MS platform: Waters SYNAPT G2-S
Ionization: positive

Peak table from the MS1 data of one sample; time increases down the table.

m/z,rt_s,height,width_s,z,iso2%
204.0330,396,5.5e3,13,-,-
149.0601,396,5.4e3,17,-,-
226.0239,396,5.2e3,13,-,-
264.0542,396,5.1e3,13,-,-
644.1643,396,5.0e3,17,-,-
283.1215,396,4.2e3,17,-,-
643.1563,396,3.2e3,21,-,-
625.3612,396,2.9e3,17,-,-
639.1925,396,2.7e3,22,1,-
458.3450,396,2.0e3,17,-,-
633.3006,396,1.9e3,22,-,-
359.2385,396,1.6e3,21,-,-
398.1749,396,1.6e3,26,-,-
585.2684,396,1.4e3,29,-,-
215.1395,396,9.2e2,29,-,-
303.1688,396,8.7e2,26,-,-
694.1464,400,7.6e3,17,-,-
185.0978,400,5.1e3,22,-,-
335.1096,400,5.0e3,17,-,-
282.0484,400,4.9e3,26,-,-
595.3458,400,4.8e3,17,-,-
542.2510,400,4.2e3,13,-,-
266.0740,400,3.1e3,12,-,-
556.2479,400,2.0e3,17,-,-
280.1175,400,1.8e3,29,-,-
365.1273,400,1.2e3,33,-,-
126.0224,400,1.2e3,58,-,-
169.0987,400,8.8e2,26,-,-
557.3247,400,7.3e2,29,-,-
142.0654,405,8.4e3,17,-,-
404.1605,405,7.3e3,26,1,-
265.0346,405,6.5e3,17,-,-
104.1071,405,5.2e3,17,-,-
243.0441,405,4.3e3,13,-,-
115.0544,405,4.3e3,13,-,-
117.0574,405,4.1e3,17,-,-
130.0654,405,3.9e3,17,-,-
125.0713,405,1.6e3,21,-,-
145.0759,405,1.4e3,17,-,-
330.2016,405,1.1e3,21,-,-
497.2347,405,8.6e2,120,-,-
209.1735,405,8.3e2,33,-,-
475.1695,408,8.2e3,17,-,-
761.3001,408,8.1e3,17,1,-
281.0085,408,6.2e3,21,-,-
249.0608,408,3.3e3,17,-,-
333.0665,408,3.1e3,24,-,-
179.0679,408,3.0e3,29,-,-
140.1072,408,2.9e3,12,-,-
799.2570,408,2.8e3,21,-,-
112.1122,408,2.7e3,29,-,-
577.2777,408,2.3e3,26,-,-
251.0445,408,2.1e3,12,-,-
144.0466,408,2.0e3,33,-,-
285.3349,408,1.0e3,100,-,-
487.5038,408,6.4e2,29,-,-
167.0813,413,8.0e3,17,-,-
221.0357,413,2.6e3,16,-,-
553.2938,413,2.2e3,12,-,-
222.1696,413,1.4e3,33,-,-
230.1389,413,7.3e2,24,-,-
332.2063,417,5.3e3,29,1,-
285.1655,417,4.8e3,24,-,-
377.0949,417,4.5e3,17,-,-
214.0927,417,4.5e3,12,-,-
112.8957,417,3.5e3,24,-,-
176.0658,417,3.2e3,16,-,-
178.1437,417,2.4e3,50,-,-
170.0490,417,2.4e3,24,-,-
192.0394,417,2.4e3,21,-,-
568.3362,417,2.0e3,55,-,-
114.8934,417,1.7e3,16,-,-
279.1338,417,1.5e3,21,-,-
129.1025,417,1.1e3,45,-,-
483.2189,417,9.5e2,53,-,-
316.1868,417,8.8e2,21,-,-
541.2628,417,7.8e2,74,-,-
134.1176,420,4.4e3,53,-,-
308.2176,420,3.9e3,21,-,-
520.3374,420,3.6e3,50,1,-
381.2505,420,3.5e3,16,-,-
144.0656,420,3.5e3,21,-,-
226.1802,420,3.0e3,55,-,-
189.1345,420,2.5e3,16,-,-
760.2904,420,2.4e3,26,-,-
200.1755,420,2.3e3,50,-,-
122.0718,420,2.3e3,16,-,-
796.5242,420,2.3e3,16,-,-
562.3252,420,2.1e3,16,-,-
663.4527,420,2.0e3,29,-,-
252.1702,420,2.0e3,21,-,-
389.2492,420,2.0e3,16,-,-
171.1493,420,1.9e3,26,-,-
102.0916,420,1.8e3,33,-,-
249.1338,420,1.8e3,17,-,-
436.1290,420,1.7e3,38,-,-
409.2808,420,1.7e3,38,-,-
204.1129,420,1.6e3,50,-,-
606.2921,420,1.4e3,29,-,-
266.1604,420,1.4e3,21,-,-
194.1173,420,1.4e3,17,-,-
290.2066,420,1.3e3,79,-,-
287.2434,420,1.3e3,26,-,-
129.1386,420,1.2e3,21,-,-
243.1705,420,1.2e3,21,-,-
582.2943,420,1.2e3,33,-,-
155.0815,420,1.2e3,17,-,-
239.1142,420,1.1e3,46,-,-
190.1428,420,1.1e3,21,-,-
371.2279,420,9.4e2,16,-,-
778.4006,420,7.1e2,24,-,-
149.0234,420,6.6e2,50,-,-
687.2065,420,6.4e2,36,-,-
761.3868,420,5.6e2,38,-,-
200.1280,425,8.2e3,21,-,-
251.0088,425,6.6e3,13,-,-
375.2225,425,5.8e3,21,-,-
558.2937,425,4.2e3,17,1,-
183.0780,425,3.7e3,21,-,-
522.3528,425,3.2e3,21,-,-
518.3196,425,3.0e3,12,-,-
292.2012,425,3.0e3,13,-,-
186.0763,425,2.9e3,17,-,-
591.3176,425,2.8e3,17,-,-
524.3704,425,2.6e3,46,-,-
468.2784,425,2.5e3,25,-,-
544.3378,425,2.5e3,21,1,-
409.1826,425,2.2e3,26,-,-
213.1228,425,2.1e3,21,-,-
217.1060,425,2.0e3,16,-,-
168.0657,425,1.7e3,17,-,-
439.1918,425,1.6e3,58,-,-
203.1026,425,1.5e3,24,-,-
761.2260,425,1.3e3,24,-,-
453.2085,425,1.3e3,133,-,-
375.0969,425,1.1e3,24,-,-
395.1666,425,9.8e2,29,-,-
176.1282,429,6.3e3,24,-,-
297.1780,429,5.8e3,29,1,-
102.0552,429,2.4e3,33,-,-
835.2307,429,2.0e3,21,1,-
142.0864,434,1.0e3,41,-,-
360.0107,437,3.7e3,12,-,-
344.0356,437,3.4e3,12,-,-
159.0652,437,3.0e3,20,-,-
174.0384,437,2.8e3,15,-,-
223.1069,437,2.6e3,15,-,-
241.1733,437,1.6e3,15,-,-
284.0984,437,1.4e3,12,-,-
118.3097,437,1.4e3,12,-,-
235.1653,442,7.3e3,15,-,-
176.0919,442,2.6e3,15,-,-
213.1572,442,2.2e3,15,-,-
118.2995,442,2.0e3,15,-,-
118.3223,442,1.0e3,15,-,-
133.0319,446,6.6e3,15,-,-
310.1284,446,3.6e3,12,-,-
188.0054,446,2.8e3,12,-,-
168.0328,446,1.7e3,15,-,-
150.0580,446,1.1e3,28,-,-
160.9011,446,8.1e2,29,-,-
347.3256,446,7.1e2,15,-,-
207.0590,446,6.9e2,12,-,-
196.0827,449,4.7e3,12,-,-
220.0823,449,2.7e3,12,-,-
168.0869,449,1.5e3,44,-,-
176.8753,449,1.0e3,15,-,-
182.0263,449,8.7e2,28,-,-
836.2364,449,8.3e2,61,-,-
104.0527,449,7.7e2,15,-,-
130.0500,454,2.2e3,13,-,-
126.0913,454,1.4e3,17,-,-
760.2318,454,8.3e2,37,-,-
707.3804,454,7.5e2,15,-,-
282.0671,462,4.2e3,20,-,-
611.1757,462,7.3e2,28,-,-
371.2276,462,5.4e2,37,-,-
433.2474,466,7.2e3,13,-,-
185.0378,466,2.2e3,12,-,-
143.0440,466,9.2e2,15,-,-
588.3308,466,8.3e2,17,-,-
334.3423,466,5.5e2,40,-,-
523.0452,471,7.7e3,20,1,-
415.9988,471,6.6e3,20,-,-
244.1112,471,6.1e3,15,-,-
664.0313,471,5.5e3,20,1,26
318.1910,471,3.1e3,15,-,-
781.0582,471,2.3e3,15,-,-
782.0582,471,2.0e3,15,-,-
110.0072,471,1.6e3,20,-,-
108.9955,471,1.1e3,20,-,-
636.3190,471,8.6e2,12,-,-
613.1638,471,7.2e2,42,-,-
479.2616,471,7.2e2,24,-,-
782.5576,471,5.2e2,28,-,-
634.3129,474,8.3e3,20,-,-
415.0025,474,3.8e3,20,-,-
272.1963,474,1.5e3,12,-,-
311.1315,474,9.7e2,29,-,-
522.3565,474,6.8e2,29,-,-
274.0075,474,5.5e2,24,-,-
357.2120,474,3.5e2,24,-,-
157.0975,478,3.8e3,12,-,-
208.1697,478,3.7e3,49,-,-
444.1598,478,3.1e3,24,-,-
178.1436,478,2.3e3,32,-,-
342.2390,478,1.8e3,12,-,-
439.1004,478,1.4e3,20,-,-
762.2159,478,1.2e3,41,-,-
222.1701,478,9.7e2,32,-,-
327.2005,478,6.4e2,37,-,-
551.6308,478,5.3e2,45,-,-
163.9688,483,6.2e3,49,-,-
233.0627,483,4.8e3,25,-,-
344.0314,483,4.6e3,25,-,-
469.0453,483,2.6e3,29,-,-
212.1031,483,1.7e3,17,-,-
848.9967,483,1.4e3,34,-,-
624.2898,483,9.7e2,20,-,-
158.9969,483,9.6e2,17,-,-
321.1302,483,8.2e2,34,-,-
706.2622,483,6.7e2,25,-,-
185.9598,486,7.1e3,25,-,-
348.9295,486,5.9e3,29,-,-
364.9034,486,4.9e3,29,-,-
332.9558,486,3.8e3,34,-,-
495.9252,486,3.2e3,17,-,-
473.9349,486,3.0e3,22,-,-
284.3309,486,2.6e3,109,1,-
489.9094,486,2.6e3,22,-,-
511.8981,486,2.4e3,17,-,-
203.9320,486,2.1e3,22,-,-
174.1128,486,1.8e3,34,-,-
479.9516,486,1.6e3,17,-,-
817.0376,486,1.4e3,37,-,-
835.0116,486,1.4e3,22,-,-
598.9522,486,1.4e3,17,-,-
457.9582,486,9.8e2,34,-,-
576.9708,486,9.4e2,34,-,-
707.9919,486,9.4e2,22,-,-
203.1383,486,8.4e2,32,-,-
310.1782,486,7.3e2,22,-,-
160.0968,491,4.2e3,17,-,-
833.0109,491,3.9e3,38,-,-
201.1600,491,3.8e3,17,-,-
435.9793,491,3.7e3,25,-,-
137.0598,491,3.5e3,21,-,-
848.9803,491,3.4e3,34,-,-
169.9858,491,3.1e3,29,-,-
281.0491,491,3.0e3,17,-,-
247.0510,491,2.8e3,24,-,-
265.1123,491,2.6e3,29,-,-
826.9995,491,2.4e3,45,1,-
326.9407,491,2.3e3,22,-,-
723.9669,491,1.9e3,22,-,-
560.9963,491,1.7e3,21,-,-
316.9817,491,1.2e3,17,-,-
609.2962,491,1.2e3,17,-,-
593.3332,491,8.9e2,22,-,-
819.0255,491,8.5e2,32,-,-
187.9572,491,7.8e2,17,-,-
341.0176,491,7.6e2,29,-,-
795.0564,495,6.6e3,46,-,-
451.9549,495,2.9e3,29,-,-
686.0109,495,2.7e3,41,1,33
134.1178,495,2.7e3,33,-,-
273.0045,495,2.4e3,45,-,-
265.1547,495,2.2e3,17,-,-
701.9813,495,2.1e3,37,-,-
310.9640,495,1.9e3,29,-,-
310.9749,495,1.2e3,29,-,-
194.0716,495,8.6e2,17,-,-
188.1284,500,5.7e3,16,-,-
400.0255,500,3.1e3,17,-,-
170.1651,500,1.8e3,16,-,-
761.2155,500,1.8e3,41,-,-
523.0446,503,8.0e3,24,-,-
415.9992,503,7.8e3,21,-,-
777.0702,503,7.6e3,21,-,-
664.0302,503,6.8e3,21,1,-
148.0038,503,6.1e3,29,-,-
648.0570,503,4.2e3,21,-,-
707.5621,503,3.9e3,17,-,-
270.0098,503,3.5e3,33,-,-
290.9875,503,3.0e3,21,-,-
781.0614,503,2.8e3,16,-,-
165.9755,503,2.3e3,16,-,-
455.2823,503,2.1e3,21,2,-
525.0414,503,1.9e3,21,-,-
399.0210,503,1.3e3,21,-,-
205.0682,507,6.7e3,29,-,-
132.1020,507,6.4e3,21,-,-
796.9020,507,5.7e3,26,2,-
571.8347,507,5.2e3,30,2,-
308.2173,507,4.5e3,45,-,-
375.2227,507,3.7e3,43,-,-
184.0733,507,3.4e3,30,-,-
212.1282,507,3.3e3,16,-,-
520.3360,507,2.3e3,38,-,-
143.1180,507,1.8e3,21,-,-
310.1279,512,7.8e3,25,-,-
188.0916,512,6.6e3,25,-,-
332.1101,512,6.5e3,26,-,-
496.3377,512,5.9e3,34,1,-
246.1810,512,5.9e3,42,-,-
448.2567,512,4.6e3,17,-,-
503.3168,512,4.1e3,33,-,-
445.0845,512,3.5e3,22,-,-
370.1534,512,3.4e3,17,-,-
579.2521,512,3.4e3,17,-,-
472.1778,512,2.8e3,35,-,-
505.7736,512,2.5e3,33,2,-
797.0535,512,2.2e3,38,-,-
737.4162,512,2.0e3,16,-,-
428.2856,512,2.0e3,42,-,-
524.3677,512,1.8e3,30,-,-
568.3352,512,1.8e3,26,-,-
209.0937,515,8.0e3,38,-,-
635.1565,515,7.4e3,30,-,-
636.1617,515,6.9e3,22,-,-
835.3754,515,5.5e3,21,-,-
504.2409,515,4.6e3,21,-,-
819.3995,515,4.3e3,17,-,-
292.1178,515,3.5e3,30,-,-
316.1358,520,8.4e3,30,-,-
282.1539,520,7.9e3,21,-,-
624.2918,520,7.0e3,17,-,-
407.0746,520,6.3e3,17,-,-
466.1955,520,5.2e3,25,-,-
404.2857,520,5.0e3,22,-,-
291.0691,520,4.4e3,17,-,-
430.3004,520,4.4e3,17,-,-
534.2947,520,3.8e3,35,-,-
340.2224,520,3.1e3,17,-,-
311.1322,520,2.8e3,21,-,-
173.0923,520,2.6e3,17,-,-
341.1216,520,2.6e3,21,-,-
243.0954,520,2.4e3,47,-,-
140.0689,520,2.3e3,22,-,-
611.1829,520,1.9e3,63,-,-
309.1656,520,1.8e3,33,-,-
116.0707,524,8.4e3,21,-,-
234.1333,524,8.3e3,26,-,-
342.1386,524,6.9e3,17,-,-
434.1879,524,5.6e3,17,-,-
442.1686,524,4.8e3,17,-,-
240.2319,524,4.3e3,37,-,-
518.3190,524,4.0e3,17,-,-
230.1862,524,2.9e3,26,-,-
126.0550,524,2.4e3,37,-,-
182.0790,524,2.2e3,30,-,-
710.3224,529,7.8e3,17,-,-
130.0501,529,7.8e3,25,-,-
567.3838,529,6.9e3,21,-,-
192.1231,529,5.1e3,47,-,-
146.0271,529,3.3e3,12,-,-
268.2635,529,1.9e3,46,-,-
370.1003,533,6.4e3,25,-,-
312.1113,533,4.2e3,30,-,-
201.1174,533,4.0e3,25,-,-
186.0853,533,3.8e3,21,-,-
308.0913,533,1.9e3,51,-,-
230.2477,533,1.4e3,30,-,-
408.0551,537,7.4e3,16,-,-
100.0217,537,6.9e3,16,-,-
165.0094,537,6.3e3,16,-,-
117.0547,537,5.7e3,16,-,-
376.0874,537,5.7e3,16,-,-
369.1879,537,5.2e3,16,-,-
193.0644,537,3.9e3,16,-,-
339.0214,537,3.7e3,16,-,-
113.1075,537,2.7e3,21,-,-
234.0431,541,8.4e3,17,-,-
236.0796,541,8.4e3,17,-,-
208.9780,541,7.1e3,21,-,-
209.0384,541,5.2e3,21,-,-
166.9860,541,4.3e3,21,-,-
761.2099,541,2.4e3,30,1,-
833.2388,545,8.3e3,26,-,-
834.2375,545,7.1e3,33,1,-
684.2003,545,7.1e3,42,1,54
208.1695,545,4.6e3,30,-,-
213.1237,545,4.3e3,17,-,-
731.7289,545,4.1e3,17,3,-
283.1216,545,4.0e3,17,-,-
355.0698,545,3.4e3,17,-,-
610.1833,545,2.9e3,59,-,-
239.1137,545,2.8e3,25,-,-
310.1766,545,2.1e3,21,-,-
341.0177,545,1.6e3,21,-,-
226.1802,545,1.4e3,21,-,-
122.0716,545,1.1e3,30,-,-
326.3771,545,9.8e2,33,-,-
195.9943,550,6.9e3,17,-,-
246.9332,550,3.8e3,14,-,-
222.0448,550,2.9e3,29,-,-
207.0227,550,2.9e3,17,-,-
307.0430,550,2.3e3,17,-,-
429.0877,550,1.5e3,21,-,-
701.4073,550,1.5e3,21,-,-
